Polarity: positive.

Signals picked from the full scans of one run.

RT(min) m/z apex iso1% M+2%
3.08 481.234 2.7e3 - -
3.08 393.825 2.7e3 - -
3.08 771.158 2.2e3 - -
3.08 597.481 2.2e3 - -
3.08 714.206 2.1e3 - -
3.09 556.989 1.1e4 94 -
3.09 756.856 7.2e3 68 -
3.09 409.862 4.0e3 68 -
3.09 427.480 3.1e3 42 -
3.09 427.733 2.7e3 - -
3.09 766.342 2.4e3 - -
3.09 569.637 2.3e3 98 -
3.09 834.978 2.3e3 - -
3.09 590.237 2.3e3 63 -
3.09 457.178 2.2e3 - -
3.09 756.848 7.7e3 64 -
3.09 605.884 6.3e3 - -
3.09 605.682 6.1e3 - -
3.09 652.409 5.3e3 30 -
3.09 756.602 5.0e3 137 -
3.09 606.083 4.5e3 - -
3.09 606.288 2.7e3 - -
3.09 657.367 2.7e3 - -
3.09 303.822 2.5e3 - -
3.09 274.968 2.3e3 - -
3.09 455.228 2.2e3 85 -
3.09 766.585 2.1e3 - -
3.10 605.480 4.0e3 - -
3.10 147.035 3.5e3 - -
3.10 282.907 2.8e3 - -
3.10 326.069 2.8e3 - -
3.10 707.881 2.3e3 86 -
3.10 411.170 5.0e3 - -
3.10 687.626 3.6e3 - -
3.10 687.870 3.1e3 - -
3.11 642.894 7.4e3 - -
3.11 643.097 7.3e3 - -
3.11 803.370 6.3e3 73 -
3.11 803.115 4.2e3 142 -
3.11 640.312 3.9e3 55 -
3.11 126.994 3.9e3 - -
3.11 726.839 3.2e3 - -
3.11 643.496 3.1e3 - -
3.11 539.638 3.0e3 - -
3.11 640.064 2.5e3 - -
3.11 650.689 2.4e3 - -
3.11 688.119 2.2e3 - -
3.11 536.569 6.3e3 103 -
3.11 642.696 4.2e3 44 -
3.11 402.679 3.9e3 58 -
3.11 402.932 3.5e3 - -
3.11 348.172 2.4e3 37 -
3.11 762.082 2.2e3 - -
3.12 686.821 4.1e3 - -
3.12 666.825 2.7e3 - -
3.12 675.345 2.6e3 62 -
3.12 686.577 2.6e3 132 -
3.12 629.297 2.5e3 80 -
3.12 552.307 2.2e3 - -
3.12 761.799 3.0e3 - -
3.12 489.734 2.9e3 80 -
3.12 666.700 2.9e3 - -
3.12 761.941 2.8e3 - -
3.13 585.842 2.8e3 70 -
3.13 505.169 2.6e3 - -
3.13 497.724 3.3e3 79 -
3.13 245.914 2.1e3 - -
3.13 241.979 2.1e3 - -
3.13 521.283 2.0e3 - -
3.14 367.106 5.4e3 24 -
3.14 167.549 4.6e3 - -
3.14 561.306 7.2e3 30 -
3.14 359.142 4.5e3 - -
3.15 717.344 3.0e3 71 -
3.15 713.421 2.9e3 47 -
3.15 301.070 2.8e3 - -
3.15 115.960 2.1e3 - -
3.15 896.372 3.4e3 62 -
3.15 173.081 3.3e3 - -
3.15 926.861 3.1e3 89 -
3.15 724.007 2.8e3 74 -
3.15 648.870 2.4e3 - -
3.15 543.262 2.4e3 - -
3.15 649.196 2.1e3 84 -
3.16 229.142 1.2e4 - -
3.16 617.574 1.1e4 20 -
3.16 260.185 1.0e4 16 -
3.16 623.564 9.6e3 101 -
3.16 641.540 8.3e3 82 -
3.16 942.831 8.2e3 85 -
3.16 934.845 7.0e3 98 -
3.16 217.107 6.3e3 - -
3.16 467.927 6.1e3 79 -
3.16 468.178 5.9e3 42 -
3.16 711.026 5.8e3 97 -
3.16 621.563 5.3e3 87 -
3.16 636.214 5.3e3 89 -
3.16 481.405 4.4e3 48 -
3.16 481.659 4.1e3 - -
3.16 905.193 3.9e3 68 -
3.16 953.818 3.8e3 85 -
3.16 819.360 3.0e3 93 -
3.16 961.804 2.9e3 82 -
3.16 633.879 2.6e3 169 -
3.16 654.189 2.6e3 104 -
3.16 477.414 2.3e3 76 -
3.16 646.865 2.2e3 - -
3.16 495.600 2.9e3 85 -
3.16 621.229 2.1e3 - -
3.19 894.823 6.7e3 - -
3.19 895.026 6.1e3 - -
3.19 894.624 5.7e3 26 -
3.19 537.699 4.2e3 42 -
3.19 895.224 4.2e3 - -
3.19 895.424 2.7e3 - -
3.19 218.974 3.7e3 - -
3.19 740.458 2.4e3 - -
3.20 272.933 8.4e3 - -
3.20 126.989 3.8e3 - -
3.20 619.694 2.2e3 - -
3.21 503.493 7.8e3 34 -
3.21 670.659 7.1e3 111 -
3.21 561.040 3.2e3 - -
3.21 278.027 2.9e3 - -
3.21 758.570 2.4e3 - -
3.21 764.373 2.3e3 139 -
3.21 551.803 2.2e3 - -
3.21 503.245 8.5e3 69 -
3.21 271.117 4.9e3 - -
3.21 188.069 3.4e3 - -
3.21 512.983 2.2e3 - -
3.22 239.966 7.4e3 - -
3.22 177.955 3.6e3 - -
3.22 390.188 4.6e3 49 -
3.22 168.023 3.5e3 - -
3.23 565.801 1.2e4 61 -
3.23 584.776 2.3e3 65 -
3.23 882.206 9.4e3 - -
3.23 882.013 7.8e3 22 -
3.23 735.181 6.0e3 110 -
3.23 829.443 5.8e3 87 -
3.23 265.220 3.8e3 40 -
3.23 565.945 2.9e3 - -
3.23 729.027 2.5e3 81 -
3.23 879.419 2.5e3 - -
3.23 889.808 2.2e3 - -
3.23 841.450 2.2e3 - -
3.24 882.218 9.1e3 - -
3.24 882.414 8.6e3 - -
3.24 560.969 7.8e3 108 -
3.24 882.614 5.5e3 - -
3.24 231.910 4.8e3 - -
3.24 882.814 3.7e3 - -
3.24 881.815 3.5e3 - -
3.24 431.710 3.3e3 50 -
3.24 879.219 3.1e3 - -
3.24 879.018 2.9e3 - -
3.24 890.003 2.6e3 - -
3.25 405.676 5.5e3 48 -
3.25 772.397 4.8e3 47 -
3.25 625.649 3.4e3 111 -
3.25 377.163 2.7e3 - -
3.25 645.344 2.4e3 92 -
3.25 239.969 6.8e3 - -
3.25 580.309 5.0e3 63 -
3.25 257.979 4.2e3 - -
3.25 645.593 3.3e3 - -
3.26 177.953 4.0e3 - -
3.26 622.348 3.6e3 67 -
3.26 601.218 5.3e3 - -
3.26 900.830 4.9e3 - -
3.26 901.033 4.1e3 - -
3.26 900.631 3.2e3 32 -
3.26 931.648 2.9e3 - -
3.26 540.260 2.5e3 - -
3.26 236.070 2.3e3 - -
3.26 603.218 2.2e3 - -
3.27 932.047 8.6e3 - -
3.27 932.250 8.2e3 - -
3.27 931.843 6.2e3 31 -
3.27 932.446 5.6e3 - -
3.27 932.651 3.9e3 - -
3.27 666.346 2.6e3 75 -
3.28 738.902 8.6e3 42 -
3.28 591.326 8.5e3 - -
3.28 748.894 3.2e3 - -
3.28 599.313 2.8e3 - -
3.28 553.673 2.8e3 - -
3.28 256.954 2.8e3 - -
3.28 553.474 2.7e3 - -
3.28 553.877 2.6e3 - -
3.28 760.584 2.4e3 - -
3.28 691.841 2.3e3 51 -
3.28 847.396 2.2e3 119 -
3.28 984.865 2.1e3 131 -
3.28 591.724 1.2e4 - -
3.28 591.925 6.9e3 - -
3.28 636.050 5.0e3 - -
3.28 635.806 3.6e3 84 -
3.28 592.130 3.6e3 - -
3.28 748.641 3.5e3 59 -
3.28 599.115 3.1e3 - -
3.28 881.947 2.9e3 52 -
3.28 149.046 2.7e3 - -
3.28 255.010 2.4e3 - -
3.28 613.526 2.1e3 - -
3.28 645.792 2.1e3 - -
3.29 203.063 8.8e3 15 -
3.29 236.073 2.5e3 - -
3.30 920.845 8.9e3 - -
3.30 920.646 8.1e3 - -
3.30 920.445 6.9e3 34 -
3.30 921.051 6.4e3 - -
3.30 920.247 2.8e3 - -
3.30 274.968 2.0e3 - -
3.30 921.039 5.1e3 - -
3.30 315.077 2.7e3 - -
3.30 928.432 2.5e3 - -
3.31 736.378 5.8e3 87 -
3.31 406.652 4.3e3 42 -
3.31 928.235 2.5e3 - -
3.31 642.309 3.6e3 - -
3.31 642.511 3.3e3 - -
3.31 503.905 3.1e3 66 -
3.31 564.292 2.6e3 82 -
3.31 642.112 2.4e3 - -
3.31 642.717 2.3e3 - -
3.31 802.643 2.2e3 - -
3.32 602.851 2.9e3 73 -
3.32 282.907 2.8e3 - -
3.32 660.298 2.6e3 - -
3.32 255.013 2.3e3 - -
3.32 115.962 2.2e3 - -
3.32 840.835 1.1e4 83 -
3.32 859.809 9.9e3 83 -
3.32 586.191 3.6e3 85 -
3.32 781.521 2.9e3 - -
3.32 247.086 2.7e3 - -
3.32 597.564 2.2e3 - -
3.32 956.846 2.1e3 - -
3.33 952.522 1.0e4 - -
3.33 757.711 6.9e3 135 -
3.33 608.970 5.1e3 100 -
3.33 851.822 3.7e3 87 -
3.33 857.976 3.5e3 - -
3.33 987.722 3.3e3 - -
3.33 672.297 3.3e3 31 -
3.33 578.281 3.0e3 - -
3.33 578.027 2.5e3 94 -
3.33 861.467 2.1e3 - -
3.33 369.145 2.1e3 - -
3.33 900.705 2.1e3 - -
3.33 720.772 2.1e3 - -
3.33 720.962 2.1e3 - -
3.33 779.887 9.0e3 - -
3.33 659.751 8.4e3 - -
3.33 952.408 8.4e3 105 -
3.33 714.983 8.1e3 - -
3.33 239.969 7.0e3 - -
3.33 659.904 6.8e3 - -
3.33 279.092 6.6e3 - -
3.33 505.155 2.8e3 - -
3.33 987.471 2.8e3 99 -
3.33 846.065 2.7e3 - -
3.33 766.776 2.1e3 - -
3.34 952.633 1.1e4 - -
3.34 857.775 7.4e3 - -
3.34 715.066 4.0e3 - -
3.34 769.333 3.5e3 - -
3.34 861.160 2.5e3 - -
3.34 714.896 1.0e4 - -
3.34 952.853 7.3e3 - -
3.34 952.966 4.5e3 - -
3.34 705.222 3.4e3 - -
3.34 956.732 2.1e3 90 -
3.35 529.333 3.1e3 - -
3.35 282.903 2.4e3 - -
3.35 467.301 2.1e3 - -
3.35 772.535 2.2e3 76 -
3.35 219.899 2.1e3 - -
3.36 279.096 6.6e3 - -
3.36 536.284 5.2e3 31 -
3.36 536.779 3.2e3 50 -
3.36 236.073 2.3e3 - -
3.36 465.551 3.5e3 - -
3.36 690.624 2.4e3 99 -
3.36 115.960 2.2e3 - -
3.36 703.269 2.1e3 - -
3.36 703.936 2.1e3 - -
3.37 641.243 3.3e3 99 -
3.37 703.592 3.1e3 - -
3.37 942.394 4.8e3 84 -
3.37 939.949 4.1e3 - -
3.37 659.986 3.4e3 - -
3.38 489.318 2.5e3 49 -
3.38 341.130 2.8e3 - -
3.38 282.907 2.7e3 - -
3.38 245.914 2.2e3 - -
3.39 715.373 2.9e3 - -
3.39 697.337 2.8e3 98 -
3.39 940.058 4.4e3 - -
3.39 569.261 2.7e3 86 -
3.39 887.890 2.2e3 - -
3.40 463.142 8.9e3 17 40
3.40 377.181 6.6e3 20 -
3.40 834.414 4.5e3 89 -
3.40 431.196 2.7e3 - -
3.41 509.138 7.0e3 22 33
3.41 126.128 6.6e3 - -
3.41 991.435 4.6e3 - -
3.41 855.375 3.1e3 - -
3.41 389.211 3.0e3 - -
3.41 526.128 2.7e3 - -
3.41 268.087 2.6e3 - -
3.41 881.390 2.5e3 - -
3.41 998.749 4.6e3 - -
3.41 933.230 3.4e3 - -
3.41 881.278 2.7e3 - -
3.42 586.530 6.0e3 - -
3.42 670.614 5.0e3 88 -
3.42 986.442 3.0e3 106 -
3.42 782.380 2.7e3 - -
3.42 511.331 2.2e3 - -
3.42 586.779 6.7e3 49 -
3.42 781.699 4.5e3 116 -
3.43 203.063 1.1e4 13 -
3.43 991.249 5.5e3 - -
3.43 256.954 2.6e3 - -
3.43 557.950 4.2e3 112 -
3.44 446.965 9.6e3 50 -
3.44 608.266 3.8e3 93 -
3.44 456.700 3.4e3 - -
3.44 456.449 3.4e3 53 -
3.44 892.915 3.3e3 98 -
3.44 786.888 2.4e3 86 -
3.44 540.954 2.1e3 - -
3.44 443.220 2.1e3 - -
3.44 707.948 7.4e3 113 -
3.44 582.965 7.1e3 138 -
3.44 590.290 5.3e3 95 -
3.44 557.957 5.2e3 91 -
3.44 401.154 4.8e3 24 -
3.44 884.930 2.9e3 92 -
3.44 533.343 2.2e3 - -
3.44 991.561 2.2e3 - -
3.45 413.170 1.0e4 - -
3.45 433.155 5.1e3 - -
3.45 695.299 2.3e3 111 -
3.45 788.433 5.7e3 39 -
3.45 394.719 2.5e3 - -
3.45 282.903 2.5e3 - -
3.45 616.099 2.4e3 - -
3.46 413.694 9.1e3 16 -
3.46 788.423 5.7e3 - -
3.46 414.189 3.8e3 - -
3.46 615.495 2.1e3 - -
3.46 257.975 4.0e3 - -
3.46 615.901 3.7e3 - -
3.46 615.699 3.6e3 - -
3.46 769.623 2.4e3 - -
3.47 796.752 2.4e3 - -
3.47 775.352 2.2e3 - -
3.48 755.190 2.7e3 - -
3.48 754.990 2.6e3 - -
3.48 304.246 7.7e3 - -
3.48 578.291 6.3e3 85 -
3.48 367.105 5.5e3 - -
3.48 345.125 4.6e3 - -
3.48 229.142 3.8e3 - -
3.48 755.398 2.6e3 - -
3.48 769.046 2.5e3 - -
3.48 919.464 2.5e3 - -
3.49 578.539 7.0e3 - -
3.49 763.385 6.6e3 133 -
3.49 571.540 5.4e3 34 -
3.49 571.290 4.6e3 87 -
3.49 756.064 3.1e3 136 -
3.49 761.380 3.0e3 145 -
3.49 759.579 2.4e3 - -
3.49 579.041 2.3e3 - -
3.49 797.376 2.1e3 - -
3.49 245.917 2.3e3 - -
3.49 770.710 2.3e3 155 -
3.50 840.003 2.3e3 - -
3.50 577.367 2.1e3 - -
3.50 331.209 7.8e3 - -
3.50 199.188 3.9e3 - -
3.50 957.483 2.4e3 - -
3.51 239.969 7.2e3 - -
3.51 98.985 3.8e3 - -
3.51 705.580 2.5e3 - -
3.51 183.079 2.4e3 - -
3.51 205.058 2.1e3 - -
3.52 318.880 9.7e3 - -
3.52 151.035 7.5e3 - -
3.52 280.100 7.4e3 - -
3.52 887.789 2.6e3 106 -
3.52 692.728 2.3e3 - -
3.52 692.533 2.2e3 - -
3.52 339.069 2.0e3 - -
